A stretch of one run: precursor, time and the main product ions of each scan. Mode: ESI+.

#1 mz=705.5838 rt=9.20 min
- 184.074; 100.0
- 563.538; 16.1
- 339.286; 11.7
- 185.078; 8.2
- 340.298; 4.8
- 564.542; 4.5
- 125.001; 3.6
- 337.278; 3.3
- 265.247; 2.9
- 705.580; 2.8
- 266.289; 2.8
- 111.118; 2.3
- 562.523; 2.3
- 225.253; 2.2
- 566.546; 2.0
- 280.268; 2.0
- 238.159; 2.0

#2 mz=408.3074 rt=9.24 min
- 250.176; 100.0
- 178.121; 42.9
- 266.171; 38.4
- 164.106; 36.2
- 221.175; 31.9
- 251.181; 30.9
- 108.048; 25.9
- 242.282; 23.2
- 137.083; 22.2
- 136.076; 18.5
- 248.162; 17.2
- 163.144; 15.7
- 406.207; 15.7
- 156.968; 15.5
- 155.177; 15.2
- 212.248; 15.0
- 305.144; 15.0
- 94.024; 14.7
- 177.114; 14.7
- 192.143; 14.7
- 265.150; 14.5
- 122.055; 14.2

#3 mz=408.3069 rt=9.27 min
- 250.179; 100.0
- 150.091; 29.4
- 206.148; 25.1
- 242.287; 22.6
- 94.026; 21.6
- 192.137; 21.3
- 95.033; 20.5
- 87.047; 19.9
- 164.104; 19.1
- 121.037; 18.9
- 245.149; 18.1
- 214.253; 17.0
- 81.018; 16.4
- 101.057; 16.2
- 179.120; 16.2
- 136.078; 15.9
- 210.191; 15.9
- 178.123; 15.6
- 175.120; 15.4
- 248.163; 15.4
- 143.129; 15.1
- 214.133; 14.8

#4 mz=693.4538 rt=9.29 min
- 693.450; 100.0
- 505.345; 42.2
- 551.505; 20.3
- 552.496; 19.9
- 211.095; 13.7
- 171.099; 10.9
- 484.081; 10.9
- 279.260; 10.3
- 468.333; 9.9
- 115.077; 8.7
- 553.506; 8.7
- 473.008; 8.6
- 550.379; 8.6
- 227.208; 8.3
- 227.129; 8.2
- 483.364; 8.2
- 164.035; 8.0
- 184.074; 8.0
- 157.085; 7.5
- 449.306; 7.4
- 220.205; 7.2
- 505.444; 7.2

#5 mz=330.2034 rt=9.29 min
- 165.115; 100.0
- 207.125; 39.5
- 124.085; 39.1
- 148.088; 37.5
- 230.141; 22.3
- 330.206; 18.4
- 107.059; 15.2
- 101.074; 14.8
- 87.045; 14.5
- 166.115; 13.7
- 287.163; 12.5
- 83.059; 12.1
- 150.061; 12.0
- 123.079; 11.6
- 149.089; 10.9
- 172.089; 10.9
- 206.155; 10.7
- 125.068; 10.5
- 246.165; 9.6
- 231.130; 9.5
- 253.114; 9.5
- 285.141; 9.5

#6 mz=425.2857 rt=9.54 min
- 425.284; 100.0
- 172.098; 13.5
- 258.136; 12.2
- 179.011; 10.4
- 188.096; 10.3
- 87.045; 9.0
- 319.866; 8.9
- 131.964; 8.4
- 123.086; 8.2
- 179.147; 8.2
- 117.071; 8.0
- 184.984; 7.9
- 143.960; 7.6
- 423.165; 7.6
- 174.211; 7.3
- 336.165; 7.3
- 189.022; 7.2
- 202.111; 7.2
- 177.133; 7.0
- 195.108; 7.0
- 355.219; 7.0
- 145.016; 6.9

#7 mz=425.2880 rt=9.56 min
- 425.286; 100.0
- 423.344; 12.5
- 113.068; 10.9
- 297.198; 10.5
- 383.426; 10.3
- 162.050; 9.3
- 169.100; 9.2
- 172.101; 9.2
- 225.112; 9.0
- 373.175; 9.0
- 377.204; 8.6
- 195.066; 8.0
- 143.074; 7.7
- 240.197; 7.7
- 284.813; 7.7
- 173.098; 7.6
- 105.071; 7.5
- 174.988; 7.5
- 276.810; 7.5
- 423.124; 7.5
- 423.265; 7.5
- 217.133; 7.3

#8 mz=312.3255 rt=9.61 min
- 312.325; 100.0
- 148.088; 13.2
- 231.121; 11.3
- 172.083; 10.7
- 310.312; 10.6
- 254.136; 10.4
- 172.100; 9.9
- 211.114; 9.5
- 131.068; 9.1
- 238.123; 7.6
- 102.095; 7.3
- 213.114; 7.3
- 172.094; 6.8
- 176.134; 6.7
- 239.077; 6.7
- 243.099; 6.6
- 214.210; 6.3
- 161.108; 6.2
- 177.167; 6.1
- 185.138; 6.1
- 252.118; 6.1
- 107.082; 6.0

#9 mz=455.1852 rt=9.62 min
- 455.191; 100.0
- 286.176; 8.8
- 135.075; 8.6
- 219.256; 8.1
- 452.253; 8.1
- 171.076; 7.8
- 185.114; 7.8
- 109.101; 7.7
- 308.826; 7.7
- 172.093; 7.5
- 371.215; 7.3
- 417.321; 6.7
- 265.140; 6.6
- 270.319; 6.6
- 225.115; 6.4
- 310.200; 6.4
- 356.205; 6.4
- 225.139; 6.3
- 284.824; 6.1
- 285.128; 6.1
- 138.130; 6.0
- 192.107; 6.0

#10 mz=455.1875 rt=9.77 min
- 455.189; 100.0
- 172.100; 12.0
- 86.063; 9.7
- 151.132; 7.9
- 286.139; 7.7
- 106.064; 7.5
- 163.132; 6.9
- 196.173; 6.6
- 179.089; 6.2
- 208.112; 6.2
- 288.157; 6.2
- 314.977; 6.1
- 213.048; 6.0
- 240.083; 6.0
- 241.172; 6.0
- 158.081; 5.9
- 202.107; 5.9
- 452.494; 5.9
- 162.068; 5.5
- 272.167; 5.5
- 275.119; 5.4
- 399.177; 5.4

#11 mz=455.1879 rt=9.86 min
- 455.189; 100.0
- 172.095; 11.5
- 399.320; 7.2
- 149.023; 6.8
- 87.047; 6.7
- 226.107; 6.5
- 272.149; 6.4
- 207.115; 6.2
- 148.093; 5.7
- 172.133; 5.7
- 177.051; 5.7
- 168.116; 5.6
- 215.143; 5.5
- 243.171; 5.5
- 369.161; 5.5
- 453.116; 5.4
- 186.114; 5.2
- 234.083; 5.2
- 376.092; 4.9
- 453.289; 4.9
- 209.085; 4.8
- 224.093; 4.7

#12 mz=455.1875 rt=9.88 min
- 455.189; 100.0
- 413.261; 14.0
- 172.206; 10.7
- 50.942; 10.5
- 130.123; 10.5
- 148.054; 10.5
- 369.234; 10.5
- 275.113; 9.4
- 282.282; 9.2
- 140.906; 9.1
- 142.060; 9.1
- 190.111; 8.9
- 177.165; 8.7
- 211.973; 8.7
- 114.089; 8.5
- 439.295; 8.5
- 184.890; 8.3
- 419.435; 8.2
- 210.188; 8.0
- 229.194; 7.8
- 324.954; 7.8
- 389.096; 7.8

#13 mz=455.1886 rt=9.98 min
- 455.188; 100.0
- 90.980; 10.2
- 114.092; 9.6
- 271.130; 9.6
- 409.439; 9.1
- 164.073; 8.8
- 385.184; 8.8
- 101.069; 8.7
- 251.141; 8.5
- 273.016; 8.2
- 453.311; 8.2
- 155.063; 8.1
- 279.134; 8.1
- 155.093; 7.9
- 180.168; 7.9
- 305.168; 7.8
- 120.085; 7.6
- 438.358; 7.6
- 195.122; 7.5
- 177.162; 7.3
- 270.094; 7.3
- 151.098; 7.2

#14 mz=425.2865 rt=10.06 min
- 425.283; 100.0
- 99.054; 9.8
- 107.088; 8.9
- 162.906; 8.8
- 126.075; 8.6
- 371.215; 8.5
- 281.134; 8.2
- 185.136; 7.8
- 173.099; 7.7
- 206.095; 7.5
- 254.094; 7.5
- 184.993; 7.3
- 159.090; 7.1
- 367.197; 7.1
- 423.262; 7.1
- 140.963; 6.9
- 195.103; 6.9
- 381.172; 6.8
- 201.085; 6.3
- 423.206; 6.0
- 263.234; 5.9
- 174.100; 5.8

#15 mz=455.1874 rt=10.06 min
- 455.188; 100.0
- 87.047; 10.8
- 415.884; 7.1
- 256.166; 6.8
- 386.176; 6.7
- 101.069; 6.4
- 201.094; 6.2
- 349.230; 6.0
- 409.141; 6.0
- 113.060; 5.9
- 154.023; 5.9
- 150.097; 5.8
- 202.107; 5.8
- 124.086; 5.7
- 315.129; 5.6
- 336.209; 5.6
- 102.077; 5.5
- 415.293; 5.5
- 253.202; 5.3
- 408.952; 5.3
- 430.765; 5.3
- 287.035; 5.2

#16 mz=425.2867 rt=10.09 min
- 425.285; 100.0
- 172.096; 22.2
- 87.047; 19.0
- 423.329; 14.4
- 327.124; 11.7
- 114.091; 11.6
- 182.188; 11.1
- 173.102; 10.9
- 423.277; 10.9
- 178.137; 10.5
- 276.169; 9.5
- 303.171; 9.5
- 325.325; 9.5
- 108.041; 9.4
- 172.139; 9.0
- 341.122; 9.0
- 193.119; 8.9
- 228.213; 8.7
- 260.111; 8.6
- 116.069; 8.4
- 181.095; 8.4
- 188.091; 8.2

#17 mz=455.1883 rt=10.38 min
- 455.185; 100.0
- 101.065; 9.3
- 187.037; 7.0
- 186.119; 6.9
- 233.096; 6.9
- 453.391; 6.9
- 185.131; 6.6
- 362.654; 6.4
- 217.043; 5.9
- 114.053; 5.6
- 155.068; 5.4
- 403.838; 5.4
- 185.058; 5.2
- 240.080; 5.2
- 196.001; 5.1
- 199.175; 5.1
- 200.083; 5.1
- 268.114; 5.1
- 209.111; 5.0
- 184.987; 4.9
- 305.088; 4.9
- 198.074; 4.7

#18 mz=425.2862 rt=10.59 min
- 425.287; 100.0
- 255.100; 10.9
- 172.092; 9.7
- 254.095; 9.5
- 93.072; 9.1
- 87.042; 7.9
- 112.967; 7.2
- 422.205; 7.1
- 173.099; 7.0
- 152.863; 6.8
- 304.148; 6.6
- 187.002; 6.0
- 289.154; 6.0
- 95.086; 5.9
- 423.221; 5.7
- 161.165; 5.6
- 212.144; 5.5
- 409.322; 5.4
- 179.014; 5.1
- 174.017; 5.0
- 175.049; 5.0
- 195.092; 5.0

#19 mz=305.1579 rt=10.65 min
- 305.156; 100.0
- 303.136; 23.0
- 111.123; 13.8
- 251.939; 11.6
- 113.058; 11.2
- 165.140; 10.7
- 172.107; 10.7
- 210.099; 10.1
- 127.849; 9.8
- 266.070; 9.4
- 228.184; 8.8
- 90.046; 8.3
- 173.079; 8.3
- 107.047; 8.0
- 210.993; 7.8
- 212.237; 7.8
- 265.098; 7.8
- 181.127; 7.7
- 160.107; 7.3
- 233.041; 7.3
- 180.112; 7.2
- 202.093; 7.0

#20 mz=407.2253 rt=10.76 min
- 407.227; 100.0
- 405.170; 41.8
- 172.097; 37.7
- 405.240; 20.0
- 327.227; 18.1
- 250.178; 16.8
- 111.044; 14.7
- 190.024; 13.6
- 173.100; 13.2
- 87.045; 12.8
- 206.101; 12.6
- 213.017; 11.9
- 231.103; 11.9
- 173.131; 11.5
- 228.102; 11.3
- 248.100; 11.3
- 331.186; 11.1
- 158.078; 10.4
- 308.177; 10.4
- 361.247; 10.4
- 238.168; 10.2
- 405.278; 10.2

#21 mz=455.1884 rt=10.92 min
- 455.188; 100.0
- 186.111; 10.8
- 86.065; 10.1
- 172.095; 9.4
- 359.172; 7.1
- 280.078; 7.0
- 213.025; 6.9
- 175.088; 6.7
- 241.086; 6.5
- 298.124; 6.4
- 164.106; 6.0
- 235.061; 6.0
- 202.104; 5.9
- 286.099; 5.9
- 149.130; 5.8
- 162.995; 5.8
- 399.260; 5.8
- 363.158; 5.7
- 374.198; 5.7
- 179.179; 5.5
- 201.105; 5.5
- 224.058; 5.5

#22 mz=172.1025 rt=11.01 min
- 87.047; 100.0
- 112.079; 29.2
- 88.053; 16.3
- 103.054; 7.0
- 91.056; 6.4
- 158.088; 6.2
- 144.086; 6.0
- 98.989; 5.9
- 130.068; 5.8
- 113.094; 5.7
- 132.057; 5.7
- 145.083; 5.7
- 144.019; 5.4
- 105.072; 4.9
- 131.079; 4.9
- 106.066; 4.8
- 146.091; 4.7
- 126.114; 4.6
- 87.008; 4.2
- 100.074; 4.2
- 111.095; 4.2
- 113.035; 4.2

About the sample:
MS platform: maXis
Run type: blank
Method: C18 reversed phase, positive mode, LC-MS/MS, maXis Impact
Project: Swab background analysis of catchall buccal swabs
